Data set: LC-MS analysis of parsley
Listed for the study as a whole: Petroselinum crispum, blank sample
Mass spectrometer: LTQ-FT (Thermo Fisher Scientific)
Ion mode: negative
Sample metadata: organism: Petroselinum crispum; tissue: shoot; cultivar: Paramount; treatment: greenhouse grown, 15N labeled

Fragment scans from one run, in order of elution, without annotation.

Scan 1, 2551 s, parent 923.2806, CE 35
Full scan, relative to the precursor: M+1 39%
Major: m/z 762.2673 880.2402 487.3855 624.6976
Minor: m/z 748.1890 836.5716 803.3849 598.5339 746.4824 642.5279 906.4892 760.1957 846.5559 672.2463 630.5504

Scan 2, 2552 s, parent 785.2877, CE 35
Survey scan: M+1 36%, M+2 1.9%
Major: m/z 769.4130 607.1649 611.1423 768.3853 570.4261 280.0516
Minor: m/z 405.2753 714.0202 521.2282 681.3760 284.9474 625.4053 679.3323 716.0375 541.1035 593.5118 575.3218 623.4492 559.3727

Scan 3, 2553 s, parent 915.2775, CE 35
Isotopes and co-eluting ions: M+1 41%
Major: m/z 753.4858 897.1736 325.1398 739.4765 765.0843 667.6399 605.6010

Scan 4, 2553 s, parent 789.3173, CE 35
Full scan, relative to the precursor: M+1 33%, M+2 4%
Major: m/z 771.2599 627.4231 766.7957 451.0927 565.1067 631.5174 725.1647 745.3284
Minor: m/z 525.2869 494.4070 649.5157 583.4684 713.3319 587.7436 349.1273

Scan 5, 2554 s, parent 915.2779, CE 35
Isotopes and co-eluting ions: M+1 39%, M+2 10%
Major: m/z 871.0592 416.7075 865.4970 577.4379 379.1537 897.2632 789.3848 676.4313 818.9642 550.9702 753.0447 751.4138 631.3281
Minor: m/z 369.2999 766.8862

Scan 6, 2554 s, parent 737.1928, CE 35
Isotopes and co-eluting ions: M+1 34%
Major: m/z 327.2772 309.1552 339.2479 324.1869 574.2392 312.2040
Minor: m/z 719.5170 561.3774 487.3474 499.0654 639.5613 603.2056 283.2014 525.3881 357.3664 297.2915 447.0286 573.2325 325.3792 313.2862 663.0707

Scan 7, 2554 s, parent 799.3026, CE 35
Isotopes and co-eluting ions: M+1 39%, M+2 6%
Major: m/z 637.3323 755.3311 781.2661
Minor: m/z 677.3839 595.2977 623.3641 737.4059 711.3747 636.6349 577.3022 779.0858 709.1636 325.1702 622.4053 665.4909 763.1008 721.4413 473.2823 270.1738 739.1374 750.9798 284.0228 535.6758 693.1379 625.4894 645.0984 683.3792 551.0764 710.4245 747.2575 767.1949 707.3692 535.0718 297.1318 526.9144 429.2605

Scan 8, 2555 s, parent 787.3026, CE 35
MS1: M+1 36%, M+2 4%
Major: m/z 627.4222 609.2540 771.2869 613.6500 701.3396 699.2315 687.0560 331.1566 685.2048
Minor: m/z 612.9424 487.2648 643.2753 583.3421 457.3179 567.5784 657.4179

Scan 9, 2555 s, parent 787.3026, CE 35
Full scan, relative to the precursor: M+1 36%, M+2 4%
Major: m/z 612.3287 593.8318 744.4450 637.9603 650.1533 716.1069
Minor: m/z 551.3466 597.8932 770.6746 611.4741

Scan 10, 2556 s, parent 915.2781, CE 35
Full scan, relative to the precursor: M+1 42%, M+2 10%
Major: m/z 753.1673 545.4507 870.8924 737.3640 896.9771 739.1160 733.1243
Minor: m/z 633.3690 827.4339 829.5085 735.6229

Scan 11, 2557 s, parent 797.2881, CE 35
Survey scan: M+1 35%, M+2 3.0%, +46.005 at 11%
Major: m/z 779.3160 621.5969 635.2116 269.1431 615.8732 737.4402 287.1835 323.0968 709.3024 433.0398
Minor: m/z 585.5749 717.5228 268.0879 341.0587 603.4964 724.3758 575.1423 675.5417 283.1603 649.2834 735.7455 707.7783 703.4017 471.2338 545.2851 617.2781 749.4911

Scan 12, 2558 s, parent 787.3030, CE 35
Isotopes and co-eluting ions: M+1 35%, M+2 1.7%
Major: m/z 612.2960 770.4468 769.3472 626.4474 611.6175 648.2429 447.1965 699.3902 564.6712 480.4523
Minor: m/z 450.2975 299.0525 700.2901 727.6594 744.5033 751.9316 680.3716 623.5328 726.3576 406.2892

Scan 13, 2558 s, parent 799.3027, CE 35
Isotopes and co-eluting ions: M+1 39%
Major: m/z 755.4758 637.2701 677.3417 623.3312 781.3026
Minor: m/z 709.1920 621.3403 595.1149 473.2067 638.5657 754.1552 579.2505 721.4980 703.7479 563.3607 629.4202 311.0052 270.1653 659.4240 463.1466 447.3931 645.2075 313.3124 576.3812 429.1049 321.0654 693.4357 779.5985 679.3231 268.2136 575.2614 619.3249 505.0286 401.2219 581.2676 669.4700

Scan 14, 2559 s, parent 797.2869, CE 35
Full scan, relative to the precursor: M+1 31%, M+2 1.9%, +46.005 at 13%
Major: m/z 779.2901 269.1096 621.4341 707.0037 283.2392 752.3973 753.2957 395.3277 600.9636
Minor: m/z 623.0516 270.8904 575.1029 379.2142 711.6151 480.0142 635.2222 717.5990 737.3538 663.0601 458.3439 268.1201 632.9305 593.3652 489.1051 491.2114 279.0128 301.1400 496.8434 311.1065 553.0961 675.1674

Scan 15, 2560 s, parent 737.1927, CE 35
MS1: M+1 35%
Major: m/z 719.4335 574.2258 575.3336 561.2216 339.2126 657.4506 573.2983 645.3504 663.2878
Minor: m/z 706.2742 308.9936 530.2739 461.2800 676.1771 677.5440 518.4956 718.1661 700.6580 648.3018 274.9803 379.3198 632.5435 690.3666 692.3319 546.4786 399.4027 525.6897 601.1234 369.0172 559.4062 315.0888 647.2856 665.3881 411.1440 324.1926 555.4038

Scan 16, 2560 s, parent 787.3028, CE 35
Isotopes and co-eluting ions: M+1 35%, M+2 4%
Major: m/z 770.2908 608.4352
Minor: m/z 544.6364 766.8417 737.4995 667.5154 769.3384 450.4254 724.2214 580.5607 591.0799 611.5834 758.4401 628.6824 326.1360 680.1970 597.4730 325.1762 699.2807 594.3423 612.3167

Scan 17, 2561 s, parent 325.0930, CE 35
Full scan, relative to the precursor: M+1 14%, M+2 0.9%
Major: m/z 163.0081 119.0013 161.0154
Minor: m/z 101.0002 113.0312 159.0908 143.0721

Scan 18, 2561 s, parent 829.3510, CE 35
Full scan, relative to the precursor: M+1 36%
Major: m/z 739.2702 811.1711 325.1067 653.2893 649.4368
Minor: m/z 785.2120 667.2531 473.3987 581.1339 503.3040 767.2298 797.1677 631.4395 671.0866 655.2816 793.0649 671.9288 609.3876 298.9669 606.6270 313.2757 707.3006 751.2121 769.3325 738.5118 307.7920 709.3738 284.0860 635.2890 491.4898 665.5132 792.1610 463.3353 721.1268 747.5366 552.1852

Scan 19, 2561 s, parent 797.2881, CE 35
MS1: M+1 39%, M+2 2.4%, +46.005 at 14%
Major: m/z 621.3408 779.2991 311.0631 717.5351
Minor: m/z 635.2868 661.1343 268.2189 777.4419 761.2047 765.1530 555.3840 284.3006 268.9644 353.1346 285.1526 599.0740 639.4606 298.9334 552.9077 282.9272 431.3337 341.3157 433.3891 617.1669 473.4226 239.0773 233.2189 523.4823 575.5571 602.9782 616.4066 707.0871 711.3115 309.2276 723.1396 561.1495

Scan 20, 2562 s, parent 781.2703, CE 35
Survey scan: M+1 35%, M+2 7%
Major: m/z 763.3773 693.4538 443.2776 455.0446 697.3009 719.2941 605.5666
Minor: m/z 397.4720 688.9802 604.0339 447.3204 721.3461 766.5285 337.1806 594.2553 489.4533 661.3608 459.2068 762.3378 643.3683 324.8975 456.9996 618.9295 389.2614 617.3882 445.2686 645.0616 623.5153 633.5491 695.4254

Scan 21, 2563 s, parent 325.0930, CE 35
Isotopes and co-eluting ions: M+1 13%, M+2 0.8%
Major: m/z 163.0638 119.0593 160.9718
Minor: m/z 112.9626 100.9839 158.9763 143.0073

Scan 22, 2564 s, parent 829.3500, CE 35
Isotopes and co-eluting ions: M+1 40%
Major: m/z 739.0587 325.1840 811.0406 299.1189
Minor: m/z 649.3135 667.0241 300.1793 769.3973 751.2474 653.5165 581.1950 652.3093 797.2680 639.3613 503.3234 707.2567 785.2219 709.4761 679.3310 767.3271 301.2887 637.0085 721.2413 793.3037 297.9213 695.2744 579.3881 622.6491 743.1210 691.2558 315.1918 326.2352 732.1792 565.4721 580.0292 283.1337

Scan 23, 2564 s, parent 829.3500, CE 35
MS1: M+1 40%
Major: m/z 654.4396 740.1636 798.2535 561.3943 786.1937 283.1602 812.4279 752.1149 299.2708
Minor: m/z 504.2880 811.2913 708.4727 518.1913 649.8424 704.6982 556.2680 668.2822 241.1032 731.6343 770.2427 564.0882 473.0957 768.2122 603.6089 314.9752 813.4717 604.5343 650.8124 372.3704 694.1907 696.1750 581.5325 326.3015 416.2236 482.0656 582.2492

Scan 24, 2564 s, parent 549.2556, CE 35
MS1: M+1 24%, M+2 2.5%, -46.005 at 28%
Major: m/z 503.2076
Minor: m/z 531.2139 310.9687 489.3986

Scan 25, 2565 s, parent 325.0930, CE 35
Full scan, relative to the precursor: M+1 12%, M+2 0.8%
Major: m/z 162.9511 118.9540 160.9388
Minor: m/z 100.9190 112.9836 158.9505 142.9242

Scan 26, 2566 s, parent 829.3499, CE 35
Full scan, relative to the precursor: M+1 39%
Major: m/z 739.3146 325.2144 811.2811 299.1539 785.0904 581.2307 300.1656
Minor: m/z 797.2568 653.2945 707.3341 314.2298 769.5214 709.0276 738.6370 738.0165 810.2636 301.0956 313.1061 343.0067 679.3055 341.9430 663.1380 635.3465 637.2687 606.2711 751.0347 341.0425 284.1330 799.7348 297.9922 792.1757 605.5105 667.3211 793.1378 678.5081 503.2357

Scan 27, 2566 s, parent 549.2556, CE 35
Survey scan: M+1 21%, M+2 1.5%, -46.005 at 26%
Major: m/z 503.1663
Minor: m/z 310.9798

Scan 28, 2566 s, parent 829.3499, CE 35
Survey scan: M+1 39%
Major: m/z 812.2051 740.1476 654.2008
Minor: m/z 300.2337 299.0904 786.7833 739.2873 694.5306 738.2355 668.5329 762.0241 301.9589 714.0983 650.7122 781.3391 624.5262 786.0239 639.5224 680.3097 315.2891 636.4613 583.3340 608.2405 796.2208 473.3541 482.4067 327.2300 519.3076 593.4161 682.2181 708.1362 549.4377 798.2750 672.4553 780.4001 287.1990

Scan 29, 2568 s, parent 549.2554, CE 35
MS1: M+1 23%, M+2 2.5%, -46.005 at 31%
Major: m/z 503.2691
Minor: m/z 311.0907

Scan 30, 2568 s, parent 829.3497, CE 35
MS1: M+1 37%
Major: m/z 740.3364 812.1797
Minor: m/z 298.9098 582.0462 668.2092 798.1568 680.3382 770.2133 402.3104 739.2527 653.5319 503.2761 636.2880 522.1154 576.5561 654.6638 360.9556 752.1262 464.2530 581.0011 768.5854 744.5798 648.2966 708.2744 562.8254 623.6550 473.4384 638.2182 700.8083 793.3657 564.4818 631.7971 672.3008 302.2728 301.0824 813.8897

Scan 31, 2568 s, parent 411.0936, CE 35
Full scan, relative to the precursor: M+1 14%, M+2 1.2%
Major: m/z 367.1328
Minor: m/z 259.0942 162.0843 349.0724 383.3546 351.3090 319.0366 229.2150 187.9285 287.3164

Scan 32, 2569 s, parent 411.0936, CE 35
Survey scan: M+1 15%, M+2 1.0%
Major: m/z 367.0974
Minor: m/z 148.9041

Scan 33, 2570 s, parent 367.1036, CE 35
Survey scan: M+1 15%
Major: m/z 119.0006
Minor: m/z 163.0997 307.1760 191.1108 116.9717

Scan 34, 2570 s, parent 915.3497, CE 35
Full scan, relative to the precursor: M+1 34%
Major: m/z 739.4255
Minor: m/z 897.3452 871.4209 595.1797 647.0782 667.0571 827.1567 419.1799 775.2556 721.8369 829.2958 559.1146 605.1048 737.5878 857.7247 376.9965 763.3312 342.8706 752.7656 630.7305 837.2385 813.3423 719.1165 609.3338 721.1567

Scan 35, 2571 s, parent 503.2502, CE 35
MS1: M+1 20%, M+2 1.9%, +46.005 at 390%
Major: m/z 148.9843 191.0448 485.2087 220.9704 293.1065 250.8948 311.1072 488.2101
Minor: m/z 301.0725 341.0965 443.2231 280.9401 299.1053 415.3206 274.8983 161.0505 457.2711 279.0611 284.1718 443.9952 465.4835 207.0563 219.9203 303.2349 422.1637 398.9915 298.1578 424.9743 480.4438 232.9779 459.2137 367.0146 429.1234 371.3184 337.2485 353.2407

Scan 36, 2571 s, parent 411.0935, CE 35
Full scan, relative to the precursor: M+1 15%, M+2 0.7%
Major: m/z 366.7868
Minor: m/z 207.1707 258.9558 147.0573 395.0641

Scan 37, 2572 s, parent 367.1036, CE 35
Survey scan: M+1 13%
Major: m/z 118.9489
Minor: m/z 163.0284 307.2124 191.0690 117.1024

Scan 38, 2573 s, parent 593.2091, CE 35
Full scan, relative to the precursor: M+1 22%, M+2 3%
Major: m/z 549.3237 471.1624
Minor: m/z 547.3041 575.4148

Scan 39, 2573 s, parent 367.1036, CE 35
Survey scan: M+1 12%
Major: m/z 118.9931
Minor: m/z 162.9730 117.0502 307.1858 202.9463

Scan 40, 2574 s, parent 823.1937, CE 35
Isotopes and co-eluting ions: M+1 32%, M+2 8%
Major: m/z 410.8452 725.2228 779.2977 367.1765
Minor: m/z 804.7274 805.4631 633.2551 647.4235 761.4067 646.4273 547.3220 737.2385 661.3403 630.1573 760.3948 693.3954 417.1870 645.5848 418.2867 489.1606 515.2145 705.0099 659.2879 683.2051 631.3293 491.4080 778.0052 787.2543 325.1542 529.5658 419.4408 497.3516 597.2786 463.1194 665.4932 717.5214
